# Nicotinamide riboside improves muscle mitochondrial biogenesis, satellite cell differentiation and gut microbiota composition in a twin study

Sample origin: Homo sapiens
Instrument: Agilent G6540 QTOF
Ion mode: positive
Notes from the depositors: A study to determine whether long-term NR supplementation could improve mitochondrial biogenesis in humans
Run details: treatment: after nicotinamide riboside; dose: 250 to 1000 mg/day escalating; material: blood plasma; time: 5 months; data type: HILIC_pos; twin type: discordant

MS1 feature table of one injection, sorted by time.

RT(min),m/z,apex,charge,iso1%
11.50,171.101,3.9e2,-,-
11.51,277.197,7.5e2,-,-
11.51,337.324,7.1e2,-,-
11.51,213.144,6.8e2,-,-
11.51,89.060,6.3e2,-,-
11.51,200.164,4.7e2,-,-
11.51,343.293,4.6e2,-,-
11.51,437.372,3.7e2,-,-
11.52,199.180,6.3e2,-,-
11.52,133.077,5.4e2,-,-
11.52,410.374,3.7e2,-,-
11.53,252.123,5.6e2,-,-
11.54,240.172,4.8e2,-,-
11.55,256.178,6.2e2,-,-
11.55,280.242,5.5e2,-,-
11.55,396.361,5.1e2,-,-
11.55,226.216,4.6e2,-,-
11.56,381.343,8.3e2,-,-
11.56,364.307,7.4e2,-,-
11.56,440.385,5.1e2,-,-
11.56,566.569,4.8e2,-,-
11.56,211.169,4.7e2,-,-
11.57,257.224,1.0e3,-,-
11.57,239.082,9.3e2,-,-
11.57,498.406,6.3e2,-,-
11.57,124.039,4.5e2,-,-
11.58,234.098,9.1e2,-,-
11.58,111.055,7.1e2,-,-
11.58,325.201,6.9e2,-,-
11.58,172.169,5.5e2,-,-
11.58,138.055,4.9e2,-,-
11.58,711.205,4.7e2,-,-
11.58,92.933,4.4e2,-,-
11.58,251.157,4.4e2,-,-
11.58,298.247,4.1e2,-,-
11.59,563.471,4.2e2,-,-
11.60,134.095,9.8e2,-,-
11.60,153.139,5.9e2,-,-
11.60,170.118,5.2e2,-,-
11.60,318.024,4.4e2,-,-
11.62,334.309,9.3e2,-,-
11.62,156.138,6.3e2,-,-
11.62,172.096,5.5e2,-,-
11.62,267.171,5.0e2,-,-
11.62,312.159,4.8e2,-,-
11.62,116.071,4.6e2,-,-
11.63,169.132,5.2e2,-,-
11.63,349.293,4.8e2,-,-
11.64,112.040,6.6e2,-,-
11.64,746.562,5.2e2,-,-
11.64,453.353,5.2e2,-,-
11.64,410.348,5.1e2,-,-
11.65,142.122,6.9e2,-,-
11.65,157.171,6.5e2,-,-
11.65,514.417,5.3e2,-,-
11.65,392.289,5.1e2,-,-
11.65,228.159,4.7e2,-,-
11.65,251.152,4.5e2,-,-
11.65,152.100,4.3e2,-,-
11.65,226.124,4.3e2,-,-
11.65,125.070,3.9e2,-,-
11.66,169.087,6.3e2,-,-
11.66,255.206,4.2e2,-,-
11.66,382.329,4.0e2,-,-
11.67,131.081,5.0e2,-,-
11.67,133.076,4.9e2,-,-
11.68,528.434,6.9e2,-,-
11.68,225.157,6.0e2,-,-
11.68,343.295,5.9e2,-,-
11.68,396.356,5.8e2,-,-
11.68,300.203,5.3e2,-,-
11.69,114.055,7.8e2,-,-
11.69,381.338,7.3e2,-,-
11.69,290.282,6.9e2,-,-
11.69,280.238,5.3e2,-,-
11.69,121.088,5.0e2,-,-
11.69,352.324,4.6e2,-,-
11.69,272.227,4.3e2,-,-
11.69,341.134,3.7e2,-,-
11.70,193.143,8.8e2,-,-
11.70,440.381,5.6e2,-,-
11.70,454.373,5.5e2,-,-
11.70,198.158,5.2e2,-,-
11.70,182.137,4.1e2,-,-
11.71,213.141,8.6e2,-,-
11.71,312.162,6.0e2,-,-
11.71,110.060,4.5e2,-,-
11.71,166.087,4.4e2,-,-
11.71,406.202,3.8e2,-,-
11.72,195.185,7.2e2,-,-
11.72,131.163,6.9e2,-,-
11.72,702.532,6.3e2,-,-
11.72,452.355,5.8e2,-,-
11.72,306.279,4.8e2,-,-
11.73,230.174,6.6e2,-,-
11.73,174.128,5.6e2,-,-
11.73,123.055,4.8e2,-,-
11.73,223.990,4.4e2,-,-
11.73,256.174,4.3e2,-,-
11.73,171.100,4.1e2,-,-
